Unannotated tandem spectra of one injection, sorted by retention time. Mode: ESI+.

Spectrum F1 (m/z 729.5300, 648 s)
119.9323, 56; 145.0998, 49; 158.9617, 73; 172.0825, 53; 185.8863, 50; 219.0618, 50; 226.9529, 100; 235.0937, 57; 253.1166, 53; 267.1207, 56; 271.0811, 56; 281.1445, 55; 294.9390, 49; 311.1352, 62; 325.2144, 67; 331.1855, 56; 333.1660, 61; 412.2748, 50; 415.6882, 49; 431.2394, 53; 431.3924, 60; 438.4944, 56; 461.2550, 65; 496.3381, 61; 501.3390, 51; 513.3985, 53; 581.4072, 63; 592.8271, 92; 660.4592, 76; 673.4715, 50; 725.4841, 49; 725.5258, 55; 725.6169, 60; 726.4389, 98; 727.4603, 866; 729.5251, 999

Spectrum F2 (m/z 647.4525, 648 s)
153.1292, 66; 173.0944, 77; 221.1435, 66; 226.9484, 74; 251.1351, 68; 257.1030, 66; 259.1656, 68; 263.1281, 66; 266.0223, 69; 304.9731, 77; 321.1642, 131; 322.1493, 84; 325.1642, 69; 349.1908, 116; 355.2711, 76; 363.2081, 66; 376.2617, 68; 389.2131, 74; 396.2195, 73; 405.3292, 69; 407.2307, 66; 441.2997, 73; 442.8656, 66; 443.8664, 66; 455.3665, 81; 463.4590, 66; 492.2538, 76; 577.4211, 68; 580.2529, 69; 582.4075, 73; 602.3992, 92; 644.4666, 182; 645.3837, 163; 645.4645, 247; 645.5322, 110; 647.4478, 999

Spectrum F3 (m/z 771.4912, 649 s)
148.1315, 81; 158.9567, 77; 180.8893, 77; 191.1742, 97; 217.1072, 81; 226.9481, 172; 231.1638, 79; 273.2021, 77; 275.0838, 81; 293.1438, 86; 327.1555, 91; 331.1875, 79; 362.9327, 84; 368.1979, 93; 393.2037, 76; 406.1390, 81; 409.2294, 76; 417.2646, 97; 427.3219, 81; 498.8980, 91; 520.3033, 76; 526.3727, 104; 590.3115, 79; 629.3765, 76; 630.4755, 77; 634.8884, 91; 645.4005, 93; 687.4293, 98; 705.5056, 81; 709.4576, 77; 721.5052, 88; 741.2265, 88; 767.4833, 77; 768.5351, 158; 769.4993, 232; 771.4861, 999

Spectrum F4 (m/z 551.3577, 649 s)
132.0828, 80; 184.1212, 92; 186.0898, 80; 225.1333, 82; 226.9497, 71; 255.1123, 71; 263.1624, 288; 268.2963, 80; 283.1877, 69; 296.2941, 71; 303.1476, 74; 309.2353, 72; 317.1639, 85; 335.1489, 78; 355.3162, 76; 361.1854, 74; 373.3179, 72; 390.2336, 78; 427.3301, 74; 438.4653, 72; 481.2616, 176; 482.2527, 114; 485.0647, 74; 504.2622, 72; 506.2173, 71; 531.3618, 72; 540.3505, 78; 545.7260, 78; 548.3515, 71; 548.4167, 112; 549.2917, 123; 549.3398, 82; 549.4075, 112; 549.4446, 209; 549.6246, 76; 551.3549, 999

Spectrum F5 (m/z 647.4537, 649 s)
102.1284, 43; 165.0896, 37; 168.0023, 47; 189.0881, 65; 191.1078, 74; 226.9465, 43; 231.1695, 42; 237.1387, 36; 242.9247, 36; 249.1453, 50; 257.2111, 45; 307.1209, 45; 317.1655, 53; 321.1623, 200; 350.1906, 36; 356.2654, 36; 365.2244, 66; 377.1844, 53; 387.2118, 44; 388.3480, 36; 389.2271, 49; 390.2509, 53; 403.2076, 39; 445.8723, 43; 509.2077, 38; 529.4128, 40; 578.4507, 45; 582.4402, 39; 641.7186, 40; 643.4496, 65; 644.3671, 60; 644.4526, 74; 644.5351, 45; 645.4634, 182; 645.9113, 40; 647.4469, 999

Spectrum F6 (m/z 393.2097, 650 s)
115.0780, 36; 129.9842, 40; 137.0439, 51; 139.1137, 37; 149.0240, 37; 158.9565, 43; 184.8914, 36; 185.1973, 41; 227.2193, 36; 260.8822, 41; 277.2266, 35; 390.1857, 43; 390.2649, 44; 391.1571, 27; 391.1869, 90; 391.2748, 38; 391.3149, 40; 393.2075, 999

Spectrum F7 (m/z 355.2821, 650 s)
138.0524, 86; 180.0708, 73; 235.0164, 73; 307.1872, 103; 311.2716, 90; 353.1951, 126; 353.2664, 119; 353.2963, 88; 353.7229, 64; 355.2776, 999

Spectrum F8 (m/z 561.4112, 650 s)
104.0665, 50; 127.0331, 44; 175.0715, 92; 196.7815, 71; 235.0927, 102; 249.1076, 46; 253.0687, 43; 271.1656, 45; 282.2799, 44; 284.2965, 53; 311.1605, 41; 319.1266, 40; 332.2579, 43; 337.2321, 46; 338.1794, 43; 349.2340, 39; 362.2636, 51; 391.1566, 47; 399.2527, 47; 422.3983, 47; 429.3190, 51; 491.3790, 41; 495.4044, 47; 495.4420, 40; 507.3052, 44; 513.3525, 39; 517.4191, 47; 523.2349, 45; 525.4088, 72; 531.3976, 41; 540.2710, 41; 558.3105, 43; 558.3318, 48; 558.4404, 63; 559.4301, 86; 561.4104, 999

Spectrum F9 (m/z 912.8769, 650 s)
147.1228, 43; 197.0971, 54; 213.0699, 40; 226.9553, 42; 232.9705, 49; 270.9856, 43; 329.1777, 52; 363.1847, 48; 385.2243, 40; 441.2278, 63; 443.9076, 44; 455.3152, 82; 478.4456, 42; 485.3664, 63; 488.2955, 47; 492.5224, 87; 494.4811, 45; 494.5631, 999; 495.3958, 317; 495.5040, 42; 495.5677, 224; 496.4072, 116; 496.5729, 123; 497.5744, 47; 513.3120, 44; 521.8654, 42; 522.5295, 43; 522.5940, 62; 523.5969, 48; 664.2999, 45; 730.4597, 42; 811.9125, 51; 909.2998, 41; 909.6331, 49; 910.5438, 46; 910.6039, 42

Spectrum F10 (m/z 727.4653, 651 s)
155.0686, 70; 175.0374, 85; 189.1348, 67; 197.0107, 68; 199.1122, 101; 215.1174, 67; 252.8750, 80; 275.1265, 67; 284.1290, 83; 305.1779, 94; 307.1211, 80; 309.1615, 68; 328.2578, 93; 333.1149, 67; 351.3614, 73; 381.7791, 72; 394.3013, 65; 417.2968, 80; 443.3504, 67; 445.1501, 72; 456.2542, 70; 458.3440, 65; 505.3306, 94; 521.3885, 68; 583.3681, 75; 597.2707, 68; 641.5981, 83; 681.4930, 67; 693.4796, 86; 706.4966, 67; 723.4824, 73; 724.3033, 68; 724.5133, 68; 725.4366, 106; 725.5325, 70; 727.4579, 999

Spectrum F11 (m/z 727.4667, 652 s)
95.0838, 83; 109.0299, 83; 121.0289, 72; 123.0937, 76; 190.9018, 134; 247.1328, 89; 252.8717, 111; 287.1533, 85; 308.1093, 83; 310.1284, 104; 320.1340, 76; 349.1750, 104; 359.1720, 93; 421.3605, 91; 437.2241, 79; 455.3027, 81; 473.2867, 89; 475.3343, 93; 483.2428, 72; 497.1453, 72; 543.3666, 74; 563.2585, 113; 571.3791, 96; 591.4000, 77; 592.8239, 74; 615.3794, 72; 628.3533, 96; 676.9595, 108; 681.4567, 83; 685.4323, 74; 724.4957, 136; 724.5752, 110; 725.0432, 74; 725.4377, 93; 725.4771, 102; 727.4573, 999

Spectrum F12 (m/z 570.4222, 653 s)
129.9799, 208; 160.9655, 213; 202.0664, 233; 203.1083, 269; 221.1286, 208; 226.9544, 492; 235.1389, 254; 245.1282, 274; 251.1918, 218; 276.2006, 203; 294.9492, 269; 298.2776, 238; 308.8119, 223; 313.1729, 999; 314.1802, 370; 315.1498, 329; 316.1615, 203; 329.1927, 309; 339.6749, 233; 362.9501, 274; 363.9443, 218; 389.2905, 208; 398.3987, 304; 427.1943, 213; 430.9261, 248; 505.4204, 198; 529.4103, 203; 533.4237, 208; 533.8145, 213; 567.2665, 218; 567.4036, 223; 567.4748, 228; 568.3174, 264; 568.4237, 492; 568.4728, 248; 570.4152, 628

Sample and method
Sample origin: Cyanobacteria
Mass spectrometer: maXis
Preparation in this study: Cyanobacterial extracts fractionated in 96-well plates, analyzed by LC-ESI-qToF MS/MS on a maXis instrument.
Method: LC-ESI-qToF MS/MS, maXis
Project: Cyanobacteria
Accession: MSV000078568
